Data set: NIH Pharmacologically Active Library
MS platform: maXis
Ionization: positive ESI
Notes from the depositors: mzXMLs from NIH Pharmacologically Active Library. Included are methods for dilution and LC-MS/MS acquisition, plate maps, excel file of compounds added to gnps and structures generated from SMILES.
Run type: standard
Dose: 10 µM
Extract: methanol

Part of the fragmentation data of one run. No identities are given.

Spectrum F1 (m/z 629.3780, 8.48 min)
| peak_mz | Relative [%] |
| ----- | ----- |
| 184.8861 | 8 |
| 233.1778 | 8 |
| 249.1179 | 10 |
| 341.3624 | 8 |
| 343.0930 | 10 |
| 357.1475 | 9 |
| 454.2238 | 8 |
| 497.2781 | 8 |
| 627.3471 | 12 |
| 629.3698 | 100 |

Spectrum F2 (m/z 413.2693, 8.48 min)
| peak_mz | Relative [%] |
| ----- | ----- |
| 106.0570 | 65 |
| 117.8374 | 67 |
| 171.1071 | 100 |
| 183.0746 | 65 |
| 197.1561 | 78 |
| 225.1246 | 64 |
| 275.2199 | 63 |
| 349.1732 | 68 |
| 356.1777 | 86 |
| 410.3317 | 77 |

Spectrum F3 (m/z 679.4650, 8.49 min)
| peak_mz | Relative [%] |
| ----- | ----- |
| 121.1081 | 77 |
| 132.9895 | 71 |
| 255.2496 | 80 |
| 273.0943 | 74 |
| 277.0522 | 67 |
| 385.7744 | 70 |
| 572.4601 | 73 |
| 677.1271 | 80 |
| 677.4709 | 100 |
| 677.5726 | 87 |

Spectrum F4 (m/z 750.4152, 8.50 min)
| peak_mz | Relative [%] |
| ----- | ----- |
| 487.1761 | 5 |
| 653.3159 | 4 |
| 693.3475 | 20 |
| 694.3502 | 10 |
| 695.3446 | 10 |
| 709.3784 | 100 |
| 710.3798 | 47 |
| 711.3783 | 47 |
| 712.3777 | 17 |
| 713.3666 | 6 |

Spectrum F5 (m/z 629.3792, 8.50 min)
| peak_mz | Relative [%] |
| ----- | ----- |
| 258.1797 | 96 |
| 299.0589 | 93 |
| 329.0780 | 81 |
| 339.1369 | 100 |
| 357.2859 | 93 |
| 389.2450 | 78 |
| 493.0917 | 87 |
| 596.5122 | 83 |
| 627.4135 | 93 |
| 627.4811 | 100 |

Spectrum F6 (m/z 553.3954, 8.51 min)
| peak_mz | Relative [%] |
| ----- | ----- |
| 121.1025 | 12 |
| 199.7999 | 10 |
| 299.3585 | 11 |
| 311.3046 | 10 |
| 358.3100 | 10 |
| 494.2857 | 10 |
| 511.4733 | 10 |
| 550.6188 | 32 |
| 551.3619 | 20 |
| 553.3882 | 100 |

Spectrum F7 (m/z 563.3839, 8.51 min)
| peak_mz | Relative [%] |
| ----- | ----- |
| 95.0926 | 69 |
| 158.9621 | 64 |
| 207.1328 | 67 |
| 226.9446 | 100 |
| 233.1075 | 67 |
| 327.0484 | 64 |
| 481.2482 | 62 |
| 560.3696 | 67 |
| 561.3257 | 75 |
| 561.3742 | 80 |

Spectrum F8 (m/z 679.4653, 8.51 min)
| peak_mz | Relative [%] |
| ----- | ----- |
| 189.1618 | 19 |
| 307.1185 | 17 |
| 310.9322 | 27 |
| 439.1888 | 17 |
| 461.1592 | 22 |
| 473.3734 | 19 |
| 494.8168 | 22 |
| 495.2589 | 17 |
| 677.4663 | 29 |
| 679.4629 | 100 |

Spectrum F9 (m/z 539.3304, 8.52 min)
| peak_mz | Relative [%] |
| ----- | ----- |
| 109.0975 | 7 |
| 282.2766 | 10 |
| 317.0796 | 7 |
| 441.2163 | 23 |
| 467.1711 | 7 |
| 497.2779 | 100 |
| 498.2827 | 57 |
| 499.2809 | 10 |
| 537.3849 | 9 |
| 539.3348 | 11 |

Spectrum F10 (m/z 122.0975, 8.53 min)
| peak_mz | Relative [%] |
| ----- | ----- |
| 92.0469 | 42 |
| 105.9974 | 21 |
| 106.0619 | 81 |
| 106.0978 | 16 |
| 107.0721 | 100 |
| 120.0851 | 50 |
| 122.0937 | 59 |

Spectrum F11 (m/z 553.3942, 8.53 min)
| peak_mz | Relative [%] |
| ----- | ----- |
| 95.0848 | 17 |
| 122.0946 | 16 |
| 128.9554 | 16 |
| 132.9916 | 15 |
| 161.0229 | 17 |
| 347.7941 | 16 |
| 550.6259 | 37 |
| 551.3751 | 21 |
| 551.6282 | 27 |
| 553.3975 | 100 |

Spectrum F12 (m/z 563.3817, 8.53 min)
| peak_mz | Relative [%] |
| ----- | ----- |
| 89.9546 | 20 |
| 226.9473 | 20 |
| 295.8837 | 17 |
| 299.3138 | 17 |
| 307.1039 | 18 |
| 363.1768 | 18 |
| 541.0762 | 19 |
| 561.3456 | 22 |
| 561.3955 | 52 |
| 563.3776 | 100 |

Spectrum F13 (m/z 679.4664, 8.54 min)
| peak_mz | Relative [%] |
| ----- | ----- |
| 158.9696 | 52 |
| 191.1819 | 52 |
| 311.2728 | 53 |
| 399.1478 | 52 |
| 419.2309 | 54 |
| 551.3339 | 63 |
| 612.4205 | 54 |
| 677.3590 | 57 |
| 677.4547 | 78 |
| 677.4779 | 100 |

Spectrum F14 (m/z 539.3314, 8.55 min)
| peak_mz | Relative [%] |
| ----- | ----- |
| 129.9877 | 12 |
| 184.8876 | 9 |
| 282.2737 | 12 |
| 385.1372 | 11 |
| 426.7899 | 11 |
| 441.2166 | 26 |
| 442.2153 | 14 |
| 497.2786 | 100 |
| 498.2788 | 36 |
| 499.2876 | 17 |

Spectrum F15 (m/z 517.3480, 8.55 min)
| peak_mz | Relative [%] |
| ----- | ----- |
| 135.1211 | 42 |
| 251.0494 | 78 |
| 252.0542 | 43 |
| 267.2448 | 44 |
| 271.1833 | 42 |
| 307.1180 | 50 |
| 363.1481 | 44 |
| 363.1728 | 100 |
| 477.3403 | 44 |
| 515.3640 | 52 |

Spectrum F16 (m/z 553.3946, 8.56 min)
| peak_mz | Relative [%] |
| ----- | ----- |
| 281.2354 | 28 |
| 299.3486 | 26 |
| 363.7867 | 32 |
| 370.2088 | 29 |
| 388.7156 | 27 |
| 479.2469 | 27 |
| 511.3795 | 26 |
| 530.8569 | 26 |
| 551.3644 | 88 |
| 553.3907 | 100 |

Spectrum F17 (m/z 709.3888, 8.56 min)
| peak_mz | Relative [%] |
| ----- | ----- |
| 190.0089 | 45 |
| 191.1464 | 39 |
| 213.1022 | 41 |
| 286.8439 | 41 |
| 334.2182 | 39 |
| 389.9841 | 39 |
| 511.4966 | 41 |
| 705.9225 | 40 |
| 706.4849 | 81 |
| 707.4528 | 100 |

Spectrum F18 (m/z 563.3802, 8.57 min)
| peak_mz | Relative [%] |
| ----- | ----- |
| 107.0945 | 10 |
| 158.9661 | 12 |
| 244.1913 | 10 |
| 251.0659 | 10 |
| 282.2776 | 12 |
| 341.1635 | 10 |
| 523.3943 | 16 |
| 560.3876 | 15 |
| 561.3867 | 25 |
| 563.3739 | 100 |

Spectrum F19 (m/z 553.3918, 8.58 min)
| peak_mz | Relative [%] |
| ----- | ----- |
| 215.1437 | 27 |
| 244.8511 | 31 |
| 314.1909 | 30 |
| 331.2192 | 26 |
| 451.3729 | 25 |
| 550.3430 | 32 |
| 550.6204 | 35 |
| 551.3704 | 42 |
| 551.6328 | 38 |
| 553.3905 | 100 |

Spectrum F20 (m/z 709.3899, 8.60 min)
| peak_mz | Relative [%] |
| ----- | ----- |
| 116.0894 | 35 |
| 157.1270 | 33 |
| 159.9740 | 38 |
| 305.0850 | 35 |
| 495.8225 | 39 |
| 584.4119 | 35 |
| 615.0684 | 43 |
| 669.4351 | 100 |
| 670.4452 | 48 |
| 707.4657 | 37 |

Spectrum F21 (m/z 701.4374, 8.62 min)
| peak_mz | Relative [%] |
| ----- | ----- |
| 113.0558 | 12 |
| 226.9456 | 19 |
| 240.2727 | 12 |
| 410.2548 | 12 |
| 584.3880 | 12 |
| 677.4060 | 12 |
| 680.4346 | 12 |
| 699.4904 | 14 |
| 699.5905 | 15 |
| 701.4319 | 100 |

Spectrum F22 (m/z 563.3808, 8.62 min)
| peak_mz | Relative [%] |
| ----- | ----- |
| 184.0749 | 34 |
| 192.0251 | 42 |
| 211.1685 | 40 |
| 343.2769 | 41 |
| 360.2531 | 33 |
| 400.9673 | 39 |
| 506.2700 | 49 |
| 560.5144 | 40 |
| 561.3393 | 35 |
| 561.3946 | 100 |

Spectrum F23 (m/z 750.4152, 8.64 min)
| peak_mz | Relative [%] |
| ----- | ----- |
| 387.2058 | 5 |
| 653.3170 | 4 |
| 693.3480 | 18 |
| 694.3533 | 13 |
| 695.3538 | 10 |
| 696.3498 | 5 |
| 709.3802 | 100 |
| 710.3835 | 40 |
| 711.3806 | 52 |
| 712.3798 | 19 |

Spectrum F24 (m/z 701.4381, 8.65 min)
| peak_mz | Relative [%] |
| ----- | ----- |
| 117.0975 | 34 |
| 165.0485 | 38 |
| 174.1535 | 31 |
| 226.7400 | 32 |
| 226.9520 | 100 |
| 282.9503 | 35 |
| 292.2695 | 38 |
| 332.2271 | 35 |
| 469.4545 | 32 |
| 689.8177 | 31 |

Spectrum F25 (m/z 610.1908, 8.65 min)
| peak_mz | Relative [%] |
| ----- | ----- |
| 129.9860 | 39 |
| 147.0674 | 69 |
| 221.0827 | 78 |
| 266.9948 | 62 |
| 268.0008 | 56 |
| 284.0361 | 39 |
| 285.0122 | 66 |
| 299.0595 | 100 |
| 355.0626 | 76 |
| 356.0753 | 43 |

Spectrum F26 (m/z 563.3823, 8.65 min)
| peak_mz | Relative [%] |
| ----- | ----- |
| 111.0459 | 68 |
| 184.8887 | 55 |
| 226.9525 | 70 |
| 282.2786 | 61 |
| 339.3024 | 56 |
| 387.8723 | 54 |
| 487.3284 | 82 |
| 488.3483 | 55 |
| 530.8339 | 69 |
| 561.3713 | 100 |

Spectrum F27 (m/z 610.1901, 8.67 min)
| peak_mz | Relative [%] |
| ----- | ----- |
| 147.0622 | 47 |
| 149.0436 | 65 |
| 221.0826 | 61 |
| 266.9973 | 42 |
| 285.0089 | 74 |
| 286.0032 | 42 |
| 299.0622 | 49 |
| 355.0662 | 100 |
| 400.9843 | 42 |
| 608.4239 | 60 |

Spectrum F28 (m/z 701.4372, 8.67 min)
| peak_mz | Relative [%] |
| ----- | ----- |
| 129.9905 | 98 |
| 158.9650 | 72 |
| 189.0580 | 77 |
| 193.0193 | 80 |
| 208.0306 | 80 |
| 226.9448 | 72 |
| 295.0833 | 83 |
| 396.9442 | 100 |
| 575.0339 | 81 |
| 600.8567 | 77 |

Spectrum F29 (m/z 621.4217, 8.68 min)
| peak_mz | Relative [%] |
| ----- | ----- |
| 121.0630 | 17 |
| 184.9942 | 18 |
| 226.9512 | 25 |
| 299.0661 | 16 |
| 300.1996 | 19 |
| 307.1327 | 17 |
| 420.2401 | 18 |
| 563.4424 | 18 |
| 619.4014 | 20 |
| 621.4182 | 100 |

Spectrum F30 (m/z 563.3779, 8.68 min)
| peak_mz | Relative [%] |
| ----- | ----- |
| 107.9634 | 16 |
| 158.9670 | 16 |
| 184.8913 | 16 |
| 277.9803 | 21 |
| 310.8623 | 15 |
| 510.0389 | 16 |
| 521.4001 | 21 |
| 523.3943 | 15 |
| 561.4099 | 30 |
| 563.3762 | 100 |

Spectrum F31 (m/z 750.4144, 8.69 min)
| peak_mz | Relative [%] |
| ----- | ----- |
| 631.4224 | 5 |
| 653.3152 | 6 |
| 693.3441 | 25 |
| 694.3494 | 14 |
| 695.3432 | 15 |
| 696.3503 | 5 |
| 709.3771 | 100 |
| 710.3810 | 53 |
| 711.3765 | 53 |
| 712.3773 | 19 |

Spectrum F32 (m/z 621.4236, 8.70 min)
| peak_mz | Relative [%] |
| ----- | ----- |
| 107.9652 | 90 |
| 114.0905 | 61 |
| 122.0921 | 65 |
| 311.2791 | 57 |
| 322.9358 | 56 |
| 338.3193 | 59 |
| 600.4061 | 65 |
| 618.4112 | 66 |
| 619.1350 | 100 |
| 619.4467 | 89 |

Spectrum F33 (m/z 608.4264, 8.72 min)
| peak_mz | Relative [%] |
| ----- | ----- |
| 147.0650 | 71 |
| 149.0445 | 100 |
| 221.0814 | 71 |
| 266.9986 | 63 |
| 281.0489 | 51 |
| 285.0084 | 65 |
| 287.0054 | 50 |
| 299.0611 | 82 |
| 355.0652 | 73 |
| 606.4115 | 46 |

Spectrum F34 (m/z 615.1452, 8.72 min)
| peak_mz | Relative [%] |
| ----- | ----- |
| 148.0797 | 68 |
| 221.0832 | 62 |
| 239.0904 | 50 |
| 266.9960 | 53 |
| 268.9989 | 68 |
| 283.0433 | 64 |
| 285.0092 | 75 |
| 355.0650 | 51 |
| 356.0726 | 100 |
| 358.0652 | 53 |

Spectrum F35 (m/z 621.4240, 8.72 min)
| peak_mz | Relative [%] |
| ----- | ----- |
| 129.9880 | 65 |
| 145.9584 | 72 |
| 150.1382 | 66 |
| 158.9658 | 65 |
| 311.2945 | 62 |
| 511.2253 | 78 |
| 514.0417 | 66 |
| 605.6512 | 73 |
| 619.1417 | 100 |
| 619.4174 | 72 |

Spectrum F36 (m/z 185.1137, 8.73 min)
| peak_mz | Relative [%] |
| ----- | ----- |
| 65.9838 | 43 |
| 116.0441 | 33 |
| 123.0993 | 38 |
| 128.0556 | 36 |
| 155.0569 | 100 |
| 156.0751 | 34 |
| 157.0843 | 32 |
| 168.0740 | 39 |
| 170.0756 | 46 |
| 171.0815 | 34 |

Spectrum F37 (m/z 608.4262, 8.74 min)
| peak_mz | Relative [%] |
| ----- | ----- |
| 221.0820 | 11 |
| 239.0964 | 8 |
| 266.9980 | 14 |
| 281.0509 | 12 |
| 285.0106 | 12 |
| 299.0625 | 7 |
| 355.0672 | 7 |
| 356.0667 | 7 |
| 400.9830 | 7 |
| 608.4203 | 100 |

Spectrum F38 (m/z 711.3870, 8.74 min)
| peak_mz | Relative [%] |
| ----- | ----- |
| 122.0965 | 68 |
| 123.0969 | 44 |
| 265.9611 | 52 |
| 419.2599 | 37 |
| 474.3034 | 100 |
| 475.3121 | 42 |
| 530.3745 | 55 |
| 531.3743 | 53 |
| 586.4388 | 46 |
| 708.4568 | 38 |

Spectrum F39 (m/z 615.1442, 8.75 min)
| peak_mz | Relative [%] |
| ----- | ----- |
| 239.0911 | 59 |
| 267.9963 | 56 |
| 268.9940 | 75 |
| 282.0490 | 62 |
| 286.0097 | 76 |
| 300.0637 | 73 |
| 301.0538 | 100 |
| 357.0611 | 94 |
| 358.0622 | 61 |
| 612.4044 | 71 |

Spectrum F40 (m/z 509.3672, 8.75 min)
| peak_mz | Relative [%] |
| ----- | ----- |
| 47.8972 | 66 |
| 130.0291 | 63 |
| 142.0632 | 78 |
| 184.8886 | 84 |
| 202.1731 | 65 |
| 304.9774 | 62 |
| 470.3647 | 61 |
| 506.3353 | 100 |
| 507.3230 | 84 |
| 507.4486 | 70 |

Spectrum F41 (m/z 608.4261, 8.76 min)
| peak_mz | Relative [%] |
| ----- | ----- |
| 147.0648 | 6 |
| 149.0452 | 5 |
| 221.0810 | 7 |
| 266.9984 | 6 |
| 267.9901 | 3 |
| 281.0493 | 6 |
| 285.0070 | 12 |
| 355.0687 | 7 |
| 400.9843 | 5 |
| 608.4180 | 100 |

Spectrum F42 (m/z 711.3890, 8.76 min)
| peak_mz | Relative [%] |
| ----- | ----- |
| 107.0706 | 35 |
| 122.0953 | 100 |
| 123.0954 | 35 |
| 387.2141 | 21 |
| 418.2514 | 22 |
| 474.3096 | 26 |
| 530.3671 | 77 |
| 531.3722 | 20 |
| 586.4252 | 27 |
| 708.4564 | 31 |

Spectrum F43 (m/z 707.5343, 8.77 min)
| peak_mz | Relative [%] |
| ----- | ----- |
| 122.0959 | 100 |
| 123.0934 | 37 |
| 362.1895 | 16 |
| 418.2538 | 28 |
| 474.3144 | 34 |
| 475.3127 | 8 |
| 530.3649 | 24 |
| 531.3668 | 8 |
| 586.4276 | 11 |
| 705.4955 | 10 |

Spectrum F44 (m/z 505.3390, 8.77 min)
| peak_mz | Relative [%] |
| ----- | ----- |
| 91.0491 | 28 |
| 109.1143 | 33 |
| 129.9928 | 33 |
| 184.9049 | 30 |
| 235.1116 | 29 |
| 404.3183 | 35 |
| 502.4352 | 26 |
| 503.3147 | 32 |
| 503.4279 | 38 |
| 505.3412 | 100 |

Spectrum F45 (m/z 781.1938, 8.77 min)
| peak_mz | Relative [%] |
| ----- | ----- |
| 122.0959 | 20 |
| 226.9430 | 19 |
| 281.0555 | 14 |
| 286.0085 | 16 |
| 299.0630 | 23 |
| 343.0142 | 15 |
| 344.0114 | 13 |
| 356.0581 | 15 |
| 779.5147 | 14 |
| 781.1908 | 100 |

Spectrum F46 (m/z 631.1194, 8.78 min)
| peak_mz | Relative [%] |
| ----- | ----- |
| 133.0813 | 73 |
| 158.9587 | 66 |
| 389.2298 | 81 |
| 418.2416 | 78 |
| 474.2990 | 79 |
| 475.3204 | 66 |
| 530.3723 | 100 |
| 586.4573 | 66 |
| 611.4070 | 70 |
| 628.9180 | 87 |

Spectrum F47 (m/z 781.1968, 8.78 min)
| peak_mz | Relative [%] |
| ----- | ----- |
| 150.0461 | 20 |
| 197.1310 | 18 |
| 225.0411 | 17 |
| 278.1169 | 20 |
| 285.0008 | 37 |
| 299.0666 | 19 |
| 325.9739 | 17 |
| 356.0596 | 28 |
| 357.0649 | 22 |
| 781.1856 | 100 |

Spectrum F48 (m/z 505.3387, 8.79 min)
| peak_mz | Relative [%] |
| ----- | ----- |
| 95.0889 | 86 |
| 97.1025 | 80 |
| 124.0778 | 85 |
| 190.0832 | 86 |
| 251.1926 | 93 |
| 358.7029 | 97 |
| 445.3681 | 83 |
| 503.3120 | 93 |
| 503.4126 | 100 |
| 503.8064 | 85 |

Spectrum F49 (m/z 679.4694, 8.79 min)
| peak_mz | Relative [%] |
| ----- | ----- |
| 299.0715 | 12 |
| 362.1871 | 13 |
| 381.1288 | 13 |
| 419.2704 | 13 |
| 608.3979 | 12 |
| 609.4213 | 15 |
| 676.4681 | 16 |
| 677.4491 | 21 |
| 677.4710 | 14 |
| 679.4606 | 100 |

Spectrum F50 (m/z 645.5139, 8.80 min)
| peak_mz | Relative [%] |
| ----- | ----- |
| 235.0469 | 12 |
| 291.1188 | 12 |
| 347.1773 | 17 |
| 552.0262 | 10 |
| 605.4036 | 10 |
| 608.4200 | 100 |
| 609.4214 | 16 |
| 634.0755 | 15 |
| 641.9504 | 11 |
| 642.9286 | 15 |

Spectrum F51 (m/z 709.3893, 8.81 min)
| peak_mz | Relative [%] |
| ----- | ----- |
| 121.9739 | 23 |
| 122.0958 | 100 |
| 123.0967 | 29 |
| 418.2416 | 29 |
| 419.2552 | 31 |
| 474.3084 | 35 |
| 530.3781 | 24 |
| 706.4738 | 29 |
| 707.1304 | 22 |
| 707.4585 | 30 |

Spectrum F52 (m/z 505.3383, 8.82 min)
| peak_mz | Relative [%] |
| ----- | ----- |
| 144.9291 | 66 |
| 147.1009 | 67 |
| 149.0214 | 69 |
| 150.0631 | 64 |
| 157.0749 | 69 |
| 184.8861 | 100 |
| 269.2629 | 64 |
| 354.2122 | 75 |
| 485.2921 | 69 |
| 503.3275 | 84 |

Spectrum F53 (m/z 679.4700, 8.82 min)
| peak_mz | Relative [%] |
| ----- | ----- |
| 223.0153 | 55 |
| 224.0806 | 55 |
| 270.2109 | 53 |
| 322.1780 | 44 |
| 325.0713 | 48 |
| 329.1942 | 45 |
| 383.1340 | 46 |
| 495.3184 | 46 |
| 552.3285 | 100 |
| 677.4708 | 71 |

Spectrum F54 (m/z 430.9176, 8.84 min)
| peak_mz | Relative [%] |
| ----- | ----- |
| 116.0508 | 30 |
| 122.0880 | 32 |
| 140.8676 | 30 |
| 156.0759 | 31 |
| 158.9646 | 100 |
| 172.1107 | 34 |
| 199.0579 | 32 |
| 270.2726 | 32 |
| 428.3081 | 32 |
| 429.3087 | 28 |

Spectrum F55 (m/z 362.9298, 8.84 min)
| peak_mz | Relative [%] |
| ----- | ----- |
| 56.0721 | 42 |
| 129.9904 | 100 |
| 135.0839 | 41 |
| 164.0934 | 44 |
| 189.0743 | 44 |
| 189.1318 | 57 |
| 192.0719 | 40 |
| 198.1267 | 99 |
| 246.1202 | 55 |
| 268.3064 | 46 |

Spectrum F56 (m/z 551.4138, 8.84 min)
| peak_mz | Relative [%] |
| ----- | ----- |
| 135.1117 | 55 |
| 184.8777 | 56 |
| 188.0630 | 73 |
| 191.1738 | 64 |
| 410.2063 | 56 |
| 496.5409 | 66 |
| 509.3759 | 83 |
| 511.3724 | 61 |
| 549.2648 | 55 |
| 551.4067 | 100 |

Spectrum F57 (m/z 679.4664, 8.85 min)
| peak_mz | Relative [%] |
| ----- | ----- |
| 150.1287 | 14 |
| 218.9968 | 15 |
| 270.9733 | 17 |
| 311.1219 | 17 |
| 381.1374 | 20 |
| 596.4007 | 15 |
| 677.4396 | 14 |
| 677.4803 | 15 |
| 677.5768 | 15 |
| 679.4587 | 100 |

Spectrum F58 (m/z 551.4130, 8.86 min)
| peak_mz | Relative [%] |
| ----- | ----- |
| 129.9905 | 28 |
| 266.1331 | 25 |
| 291.8816 | 25 |
| 349.3290 | 40 |
| 369.2019 | 42 |
| 500.2780 | 24 |
| 510.5065 | 33 |
| 519.2816 | 24 |
| 548.8593 | 34 |
| 551.4075 | 100 |

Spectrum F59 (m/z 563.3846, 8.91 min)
| peak_mz | Relative [%] |
| ----- | ----- |
| 150.1286 | 11 |
| 158.9589 | 13 |
| 198.0845 | 10 |
| 226.9499 | 31 |
| 330.9761 | 10 |
| 406.9352 | 11 |
| 561.3359 | 18 |
| 561.3623 | 13 |
| 561.4003 | 36 |
| 563.3767 | 100 |

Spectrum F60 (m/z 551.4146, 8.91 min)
| peak_mz | Relative [%] |
| ----- | ----- |
| 100.1162 | 76 |
| 149.0575 | 71 |
| 161.0986 | 68 |
| 297.3266 | 59 |
| 298.3412 | 100 |
| 424.7685 | 68 |
| 451.3808 | 62 |
| 509.8495 | 62 |
| 535.6313 | 67 |
| 549.3495 | 87 |

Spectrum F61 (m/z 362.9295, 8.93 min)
| peak_mz | Relative [%] |
| ----- | ----- |
| 107.9800 | 78 |
| 158.0941 | 65 |
| 158.9569 | 68 |
| 186.1220 | 71 |
| 195.0877 | 81 |
| 226.9470 | 100 |
| 293.2024 | 72 |
| 295.2132 | 69 |
| 319.1885 | 86 |
| 361.2120 | 86 |

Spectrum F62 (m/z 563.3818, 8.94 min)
| peak_mz | Relative [%] |
| ----- | ----- |
| 200.8621 | 12 |
| 225.1094 | 14 |
| 226.9479 | 25 |
| 291.1034 | 13 |
| 369.2015 | 13 |
| 406.6708 | 14 |
| 417.7184 | 15 |
| 560.3852 | 14 |
| 561.3873 | 29 |
| 563.3782 | 100 |

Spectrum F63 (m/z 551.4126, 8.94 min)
| peak_mz | Relative [%] |
| ----- | ----- |
| 90.9788 | 58 |
| 93.0695 | 60 |
| 108.0793 | 68 |
| 119.0786 | 53 |
| 218.9262 | 53 |
| 261.1530 | 67 |
| 370.4448 | 57 |
| 406.0128 | 57 |
| 509.3784 | 80 |
| 549.3502 | 100 |

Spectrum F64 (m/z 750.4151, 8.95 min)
| peak_mz | Relative [%] |
| ----- | ----- |
| 631.4209 | 4 |
| 653.3177 | 5 |
| 693.3494 | 30 |
| 694.3485 | 15 |
| 695.3481 | 17 |
| 709.3795 | 100 |
| 710.3824 | 44 |
| 711.3794 | 59 |
| 712.3808 | 18 |
| 713.3862 | 4 |

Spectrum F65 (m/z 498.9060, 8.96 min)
| peak_mz | Relative [%] |
| ----- | ----- |
| 142.0941 | 48 |
| 158.9655 | 100 |
| 173.1307 | 37 |
| 184.8914 | 36 |
| 280.0883 | 32 |
| 363.1378 | 34 |
| 443.3243 | 35 |
| 495.5439 | 36 |
| 496.5147 | 40 |
| 497.3267 | 37 |

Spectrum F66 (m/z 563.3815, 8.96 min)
| peak_mz | Relative [%] |
| ----- | ----- |
| 158.9602 | 15 |
| 226.9510 | 20 |
| 357.1398 | 11 |
| 517.4693 | 14 |
| 522.3798 | 17 |
| 523.9367 | 10 |
| 524.4471 | 12 |
| 561.3433 | 11 |
| 561.3948 | 14 |
| 563.3818 | 100 |

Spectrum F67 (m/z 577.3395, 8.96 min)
| peak_mz | Relative [%] |
| ----- | ----- |
| 108.0835 | 23 |
| 186.9516 | 29 |
| 222.9437 | 39 |
| 240.9573 | 100 |
| 242.9555 | 93 |
| 327.3801 | 22 |
| 409.1385 | 57 |
| 559.3494 | 23 |
| 575.3821 | 78 |
| 577.3381 | 69 |

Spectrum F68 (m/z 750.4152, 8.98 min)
| peak_mz | Relative [%] |
| ----- | ----- |
| 631.4304 | 7 |
| 653.3149 | 5 |
| 693.3454 | 28 |
| 694.3494 | 9 |
| 695.3430 | 7 |
| 696.3478 | 7 |
| 709.3782 | 100 |
| 710.3820 | 53 |
| 711.3785 | 51 |
| 712.3774 | 21 |

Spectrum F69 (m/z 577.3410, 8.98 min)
| peak_mz | Relative [%] |
| ----- | ----- |
| 135.0237 | 22 |
| 168.9367 | 30 |
| 188.9516 | 25 |
| 240.9597 | 100 |
| 242.9560 | 48 |
| 243.9691 | 25 |
| 409.1410 | 56 |
| 411.1332 | 21 |
| 575.4181 | 41 |
| 577.3339 | 48 |

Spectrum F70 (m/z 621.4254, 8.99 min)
| peak_mz | Relative [%] |
| ----- | ----- |
| 224.9451 | 18 |
| 240.9583 | 99 |
| 242.9563 | 100 |
| 409.1410 | 22 |
| 411.1448 | 33 |
| 577.3312 | 36 |
| 578.3386 | 27 |
| 579.3301 | 27 |
| 580.3378 | 21 |
| 621.4166 | 62 |

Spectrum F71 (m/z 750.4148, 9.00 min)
| peak_mz | Relative [%] |
| ----- | ----- |
| 653.3180 | 6 |
| 654.3082 | 4 |
| 693.3441 | 17 |
| 694.3532 | 9 |
| 695.3513 | 7 |
| 709.3757 | 100 |
| 710.3821 | 51 |
| 711.3751 | 56 |
| 712.3813 | 21 |
| 713.3890 | 5 |

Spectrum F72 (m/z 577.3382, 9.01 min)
| peak_mz | Relative [%] |
| ----- | ----- |
| 168.9393 | 47 |
| 170.9347 | 30 |
| 186.9472 | 29 |
| 240.9584 | 100 |
| 241.9597 | 22 |
| 242.9566 | 53 |
| 409.1397 | 27 |
| 410.1522 | 18 |
| 575.3655 | 15 |
| 575.3821 | 15 |

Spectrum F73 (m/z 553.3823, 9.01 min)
| peak_mz | Relative [%] |
| ----- | ----- |
| 117.0973 | 30 |
| 123.1039 | 24 |
| 203.1788 | 30 |
| 300.1718 | 29 |
| 313.1756 | 61 |
| 550.6245 | 100 |
| 550.7021 | 27 |
| 551.3538 | 25 |
| 551.3935 | 32 |
| 551.6251 | 67 |

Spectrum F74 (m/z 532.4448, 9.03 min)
| peak_mz | Relative [%] |
| ----- | ----- |
| 71.9545 | 9 |
| 115.0210 | 30 |
| 116.0271 | 10 |
| 135.1001 | 10 |
| 143.0154 | 100 |
| 144.0199 | 17 |
| 161.0236 | 10 |
| 345.1747 | 9 |
| 402.4948 | 10 |
| 439.2137 | 10 |

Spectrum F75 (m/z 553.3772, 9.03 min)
| peak_mz | Relative [%] |
| ----- | ----- |
| 219.1734 | 46 |
| 296.3391 | 37 |
| 300.1269 | 41 |
| 346.1220 | 37 |
| 510.3846 | 37 |
| 512.8110 | 40 |
| 550.6241 | 100 |
| 551.4181 | 65 |
| 551.6258 | 63 |
| 553.3694 | 67 |

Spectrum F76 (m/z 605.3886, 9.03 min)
| peak_mz | Relative [%] |
| ----- | ----- |
| 273.0938 | 11 |
| 315.7837 | 11 |
| 359.0148 | 10 |
| 400.6721 | 12 |
| 465.7395 | 11 |
| 501.1014 | 11 |
| 537.3930 | 100 |
| 538.3980 | 43 |
| 539.3975 | 17 |
| 603.4118 | 18 |

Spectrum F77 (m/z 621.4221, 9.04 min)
| peak_mz | Relative [%] |
| ----- | ----- |
| 168.9342 | 38 |
| 188.9483 | 34 |
| 240.9580 | 93 |
| 242.9550 | 100 |
| 409.1412 | 48 |
| 410.1552 | 22 |
| 411.1437 | 63 |
| 577.3315 | 68 |
| 579.3323 | 41 |
| 580.3363 | 28 |

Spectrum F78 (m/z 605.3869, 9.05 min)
| peak_mz | Relative [%] |
| ----- | ----- |
| 94.0649 | 12 |
| 390.0155 | 10 |
| 405.1712 | 9 |
| 451.2209 | 9 |
| 500.3851 | 9 |
| 537.3945 | 100 |
| 538.3947 | 38 |
| 539.3850 | 14 |
| 540.3965 | 16 |
| 603.4002 | 12 |

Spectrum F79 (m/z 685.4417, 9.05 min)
| peak_mz | Relative [%] |
| ----- | ----- |
| 157.1097 | 34 |
| 170.0126 | 33 |
| 173.0768 | 37 |
| 529.4637 | 31 |
| 537.3848 | 48 |
| 554.8817 | 32 |
| 675.4859 | 34 |
| 679.2311 | 30 |
| 683.4260 | 37 |
| 685.4438 | 100 |

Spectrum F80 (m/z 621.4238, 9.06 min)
| peak_mz | Relative [%] |
| ----- | ----- |
| 168.9394 | 20 |
| 170.9338 | 23 |
| 240.9586 | 77 |
| 242.9570 | 100 |
| 409.1421 | 42 |
| 411.1422 | 24 |
| 577.3306 | 27 |
| 578.3350 | 24 |
| 579.3330 | 45 |
| 621.4181 | 45 |

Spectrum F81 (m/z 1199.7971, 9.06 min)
| peak_mz | Relative [%] |
| ----- | ----- |
| 219.1694 | 15 |
| 537.3952 | 100 |
| 538.4006 | 31 |
| 539.3765 | 21 |
| 539.4151 | 12 |
| 554.3615 | 12 |
| 685.4275 | 27 |
| 686.4248 | 21 |
| 687.4308 | 19 |
| 1199.7839 | 39 |

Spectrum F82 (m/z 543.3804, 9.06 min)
| peak_mz | Relative [%] |
| ----- | ----- |
| 163.9534 | 19 |
| 164.9386 | 22 |
| 169.0357 | 17 |
| 177.0256 | 18 |
| 180.9386 | 21 |
| 218.9986 | 19 |
| 231.0006 | 17 |
| 422.1479 | 19 |
| 540.3989 | 100 |
| 541.4019 | 52 |

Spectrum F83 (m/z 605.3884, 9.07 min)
| peak_mz | Relative [%] |
| ----- | ----- |
| 128.9465 | 8 |
| 240.1401 | 8 |
| 285.7291 | 10 |
| 328.8256 | 8 |
| 491.2729 | 8 |
| 517.3649 | 8 |
| 537.3915 | 100 |
| 538.3988 | 35 |
| 539.3905 | 12 |
| 602.3799 | 8 |

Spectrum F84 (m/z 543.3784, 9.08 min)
| peak_mz | Relative [%] |
| ----- | ----- |
| 91.9382 | 27 |
| 139.0757 | 30 |
| 142.9494 | 31 |
| 160.9548 | 29 |
| 162.9377 | 32 |
| 329.1125 | 78 |
| 332.1135 | 38 |
| 540.3889 | 100 |
| 541.3944 | 29 |
| 541.8502 | 29 |

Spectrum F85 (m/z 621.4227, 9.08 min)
| peak_mz | Relative [%] |
| ----- | ----- |
| 240.9587 | 87 |
| 241.9617 | 23 |
| 242.9572 | 100 |
| 409.1490 | 29 |
| 411.1379 | 35 |
| 577.3269 | 40 |
| 578.3395 | 33 |
| 579.3316 | 61 |
| 619.3986 | 19 |
| 621.4209 | 46 |

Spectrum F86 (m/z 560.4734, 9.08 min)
| peak_mz | Relative [%] |
| ----- | ----- |
| 105.0004 | 92 |
| 112.1181 | 87 |
| 117.0909 | 85 |
| 133.0996 | 100 |
| 224.0714 | 98 |
| 238.0965 | 83 |
| 287.2180 | 89 |
| 404.2982 | 83 |
| 517.3740 | 92 |
| 558.3376 | 89 |

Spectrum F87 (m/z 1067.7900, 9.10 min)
| peak_mz | Relative [%] |
| ----- | ----- |
| 130.9338 | 14 |
| 210.1485 | 12 |
| 226.9494 | 14 |
| 306.9022 | 12 |
| 537.3965 | 33 |
| 540.3633 | 12 |
| 551.4183 | 28 |
| 553.3652 | 100 |
| 554.3643 | 15 |
| 555.3553 | 16 |

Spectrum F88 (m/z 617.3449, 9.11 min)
| peak_mz | Relative [%] |
| ----- | ----- |
| 168.9375 | 28 |
| 180.9428 | 35 |
| 196.9489 | 18 |
| 218.9946 | 20 |
| 240.9575 | 100 |
| 242.9544 | 75 |
| 329.1044 | 30 |
| 409.1421 | 35 |
| 577.3278 | 74 |
| 578.3354 | 18 |

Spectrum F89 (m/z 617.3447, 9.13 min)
| peak_mz | Relative [%] |
| ----- | ----- |
| 168.9373 | 31 |
| 240.9560 | 100 |
| 242.9557 | 47 |
| 263.0376 | 18 |
| 289.0793 | 18 |
| 331.1085 | 19 |
| 409.1454 | 28 |
| 577.3336 | 43 |
| 578.3353 | 23 |
| 579.3416 | 23 |

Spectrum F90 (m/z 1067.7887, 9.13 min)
| peak_mz | Relative [%] |
| ----- | ----- |
| 143.0201 | 31 |
| 376.6685 | 12 |
| 466.3496 | 12 |
| 537.3955 | 15 |
| 551.4017 | 19 |
| 551.4187 | 22 |
| 553.3652 | 100 |
| 554.3748 | 25 |
| 555.3806 | 16 |
| 617.3606 | 12 |

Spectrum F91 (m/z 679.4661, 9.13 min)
| peak_mz | Relative [%] |
| ----- | ----- |
| 148.9457 | 38 |
| 155.0159 | 38 |
| 180.9439 | 55 |
| 220.9745 | 40 |
| 276.2505 | 36 |
| 327.2103 | 38 |
| 492.3272 | 39 |
| 511.2587 | 50 |
| 537.3889 | 100 |
| 677.4145 | 64 |

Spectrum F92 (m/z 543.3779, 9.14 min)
| peak_mz | Relative [%] |
| ----- | ----- |
| 162.9379 | 57 |
| 180.9455 | 78 |
| 216.9818 | 43 |
| 222.9937 | 41 |
| 232.9906 | 43 |
| 234.9537 | 62 |
| 234.9996 | 45 |
| 329.1021 | 85 |
| 331.1044 | 56 |
| 540.3932 | 100 |

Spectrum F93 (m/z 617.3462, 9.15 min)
| peak_mz | Relative [%] |
| ----- | ----- |
| 164.9320 | 19 |
| 216.9781 | 21 |
| 218.9936 | 19 |
| 240.9586 | 100 |
| 242.9559 | 36 |
| 275.0376 | 19 |
| 331.0964 | 24 |
| 409.1429 | 41 |
| 577.3352 | 59 |
| 579.3334 | 31 |

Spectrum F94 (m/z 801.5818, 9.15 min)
| peak_mz | Relative [%] |
| ----- | ----- |
| 329.1048 | 40 |
| 509.1580 | 48 |
| 543.3679 | 100 |
| 543.8755 | 92 |
| 544.8690 | 67 |
| 545.8719 | 37 |
| 749.3561 | 59 |
| 750.3585 | 40 |
| 751.3555 | 43 |
| 752.3540 | 32 |

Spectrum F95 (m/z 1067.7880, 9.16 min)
| peak_mz | Relative [%] |
| ----- | ----- |
| 135.1046 | 10 |
| 268.1497 | 10 |
| 314.1834 | 12 |
| 466.2636 | 10 |
| 537.3906 | 26 |
| 538.3993 | 13 |
| 551.4092 | 26 |
| 553.3699 | 100 |
| 554.3694 | 52 |
| 555.3735 | 25 |

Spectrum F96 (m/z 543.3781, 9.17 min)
| peak_mz | Relative [%] |
| ----- | ----- |
| 162.9375 | 100 |
| 180.9450 | 66 |
| 202.9647 | 38 |
| 218.9963 | 41 |
| 220.9931 | 40 |
| 234.9541 | 42 |
| 289.0819 | 36 |
| 329.1103 | 92 |
| 331.1076 | 48 |
| 509.1541 | 67 |

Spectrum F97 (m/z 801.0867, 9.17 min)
| peak_mz | Relative [%] |
| ----- | ----- |
| 329.1056 | 40 |
| 543.3704 | 100 |
| 543.8721 | 48 |
| 544.3690 | 74 |
| 544.8706 | 60 |
| 545.3681 | 47 |
| 677.3391 | 40 |
| 749.3547 | 60 |
| 750.3613 | 43 |
| 751.3560 | 30 |

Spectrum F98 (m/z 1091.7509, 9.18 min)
| peak_mz | Relative [%] |
| ----- | ----- |
| 143.0129 | 9 |
| 240.9592 | 36 |
| 242.9531 | 16 |
| 409.1419 | 38 |
| 410.1461 | 9 |
| 411.1465 | 21 |
| 577.3336 | 100 |
| 578.3360 | 44 |
| 579.3308 | 59 |
| 580.3401 | 24 |

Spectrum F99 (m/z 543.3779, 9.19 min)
| peak_mz | Relative [%] |
| ----- | ----- |
| 162.9340 | 100 |
| 180.9447 | 85 |
| 216.9827 | 55 |
| 234.9594 | 56 |
| 236.9541 | 50 |
| 252.9707 | 59 |
| 287.0503 | 46 |
| 329.1108 | 84 |
| 331.1069 | 47 |
| 540.3954 | 44 |

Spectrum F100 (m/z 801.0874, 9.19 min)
| peak_mz | Relative [%] |
| ----- | ----- |
| 216.9807 | 41 |
| 329.1092 | 52 |
| 331.1029 | 38 |
| 543.3707 | 100 |
| 543.8737 | 60 |
| 544.3654 | 43 |
| 677.3419 | 37 |
| 749.3592 | 60 |
| 750.3635 | 46 |
| 751.3483 | 56 |

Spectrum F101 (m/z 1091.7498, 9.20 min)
| peak_mz | Relative [%] |
| ----- | ----- |
| 240.9569 | 18 |
| 242.9541 | 12 |
| 409.1464 | 29 |
| 410.1476 | 8 |
| 411.1422 | 17 |
| 577.3312 | 100 |
| 578.3388 | 23 |
| 579.3304 | 51 |
| 580.3333 | 18 |
| 581.3328 | 4 |

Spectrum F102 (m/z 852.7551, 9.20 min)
| peak_mz | Relative [%] |
| ----- | ----- |
| 103.0369 | 21 |
| 143.0156 | 100 |
| 145.0056 | 28 |
| 161.0229 | 33 |
| 204.9845 | 19 |
| 322.3111 | 23 |
| 329.2142 | 19 |
| 330.2146 | 19 |
| 537.3859 | 21 |
| 823.1389 | 20 |

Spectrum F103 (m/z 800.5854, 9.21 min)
| peak_mz | Relative [%] |
| ----- | ----- |
| 180.9447 | 68 |
| 218.9993 | 80 |
| 234.9567 | 57 |
| 329.1064 | 88 |
| 331.1053 | 62 |
| 509.1484 | 55 |
| 543.3736 | 100 |
| 543.8724 | 70 |
| 544.3727 | 100 |
| 749.3605 | 59 |

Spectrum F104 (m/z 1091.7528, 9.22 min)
| peak_mz | Relative [%] |
| ----- | ----- |
| 240.9585 | 22 |
| 242.9537 | 16 |
| 409.1449 | 37 |
| 410.1501 | 10 |
| 411.1424 | 23 |
| 412.1444 | 4 |
| 577.3322 | 100 |
| 578.3329 | 34 |
| 579.3320 | 48 |
| 580.3321 | 17 |

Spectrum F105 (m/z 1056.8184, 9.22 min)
| peak_mz | Relative [%] |
| ----- | ----- |
| 537.3937 | 90 |
| 538.3971 | 100 |
| 539.3953 | 48 |
| 540.3951 | 15 |
| 541.4021 | 3 |
| 543.3685 | 5 |
| 543.8693 | 4 |
| 544.3729 | 2 |

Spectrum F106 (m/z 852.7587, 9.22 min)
| peak_mz | Relative [%] |
| ----- | ----- |
| 83.8895 | 20 |
| 109.0956 | 20 |
| 116.0316 | 21 |
| 143.0138 | 100 |
| 161.0249 | 46 |
| 279.2661 | 22 |
| 296.2881 | 20 |
| 330.2171 | 25 |
| 349.2100 | 19 |
| 537.3987 | 21 |

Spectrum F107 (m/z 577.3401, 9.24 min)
| peak_mz | Relative [%] |
| ----- | ----- |
| 143.9960 | 28 |
| 168.9361 | 24 |
| 224.9494 | 23 |
| 240.9579 | 100 |
| 241.9698 | 23 |
| 242.9525 | 48 |
| 409.1406 | 33 |
| 410.1474 | 29 |
| 411.1403 | 32 |
| 541.6463 | 27 |

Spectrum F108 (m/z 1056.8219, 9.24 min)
| peak_mz | Relative [%] |
| ----- | ----- |
| 537.3928 | 91 |
| 538.3963 | 100 |
| 539.3956 | 47 |
| 540.3954 | 17 |
| 541.3970 | 4 |
| 543.3719 | 5 |
| 543.8697 | 2 |
| 544.3729 | 4 |

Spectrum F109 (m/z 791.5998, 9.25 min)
| peak_mz | Relative [%] |
| ----- | ----- |
| 366.1936 | 44 |
| 385.1680 | 63 |
| 403.1761 | 63 |
| 450.2923 | 73 |
| 450.7943 | 33 |
| 451.2917 | 37 |
| 534.3823 | 96 |
| 534.8876 | 100 |
| 535.3900 | 48 |
| 731.3724 | 32 |

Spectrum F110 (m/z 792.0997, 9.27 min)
| peak_mz | Relative [%] |
| ----- | ----- |
| 216.9829 | 34 |
| 234.9913 | 41 |
| 366.2006 | 36 |
| 385.1679 | 74 |
| 450.2920 | 100 |
| 450.7935 | 33 |
| 534.3854 | 87 |
| 534.8856 | 88 |
| 535.3840 | 60 |
| 535.8792 | 37 |

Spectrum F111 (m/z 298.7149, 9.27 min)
| peak_mz | Relative [%] |
| ----- | ----- |
| 110.9731 | 92 |
| 126.9527 | 89 |
| 128.9871 | 52 |
| 144.9613 | 100 |
| 162.9709 | 61 |
| 198.9688 | 99 |
| 199.9744 | 40 |
| 201.0050 | 66 |
| 216.9826 | 41 |
| 234.9975 | 83 |

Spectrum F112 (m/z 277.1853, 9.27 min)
| peak_mz | Relative [%] |
| ----- | ----- |
| 118.9764 | 28 |
| 126.9547 | 31 |
| 133.8814 | 33 |
| 144.9639 | 100 |
| 146.9606 | 29 |
| 156.8925 | 30 |
| 174.8895 | 40 |
| 198.9708 | 34 |
| 216.0641 | 39 |
| 216.9823 | 40 |

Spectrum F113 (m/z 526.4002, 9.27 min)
| peak_mz | Relative [%] |
| ----- | ----- |
| 110.9735 | 44 |
| 182.9957 | 42 |
| 201.0041 | 72 |
| 203.0055 | 58 |
| 219.0157 | 100 |
| 387.2070 | 47 |
| 388.2010 | 42 |
| 406.2125 | 36 |
| 441.2195 | 44 |
| 476.2027 | 39 |

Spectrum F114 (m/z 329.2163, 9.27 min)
| peak_mz | Relative [%] |
| ----- | ----- |
| 108.9215 | 40 |
| 118.9288 | 50 |
| 134.9394 | 68 |
| 144.9386 | 39 |
| 146.9973 | 46 |
| 162.9318 | 100 |
| 164.9321 | 68 |
| 180.9436 | 41 |
| 222.9895 | 41 |
| 234.9890 | 73 |

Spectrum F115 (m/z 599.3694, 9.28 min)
| peak_mz | Relative [%] |
| ----- | ----- |
| 144.9593 | 28 |
| 162.9722 | 22 |
| 180.9837 | 23 |
| 198.9721 | 27 |
| 216.9829 | 61 |
| 234.9959 | 43 |
| 385.1722 | 100 |
| 386.1716 | 28 |
| 403.1819 | 68 |
| 404.1876 | 34 |

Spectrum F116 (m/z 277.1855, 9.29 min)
| peak_mz | Relative [%] |
| ----- | ----- |
| 110.9745 | 52 |
| 111.0624 | 29 |
| 126.9506 | 100 |
| 144.9620 | 69 |
| 145.0844 | 34 |
| 162.9715 | 54 |
| 172.1704 | 32 |
| 173.8747 | 30 |
| 212.0163 | 29 |
| 234.9917 | 75 |

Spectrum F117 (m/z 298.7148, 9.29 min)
| peak_mz | Relative [%] |
| ----- | ----- |
| 110.9765 | 43 |
| 126.9517 | 100 |
| 128.9852 | 39 |
| 144.9619 | 56 |
| 158.9256 | 37 |
| 162.9723 | 32 |
| 201.0056 | 43 |
| 216.9847 | 56 |
| 219.0178 | 50 |
| 234.9895 | 51 |

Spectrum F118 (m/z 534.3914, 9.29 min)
| peak_mz | Relative [%] |
| ----- | ----- |
| 143.0160 | 31 |
| 144.9626 | 22 |
| 162.9753 | 26 |
| 216.9828 | 96 |
| 234.9930 | 62 |
| 253.0024 | 24 |
| 385.1696 | 100 |
| 387.1691 | 26 |
| 403.1808 | 56 |
| 404.1879 | 30 |
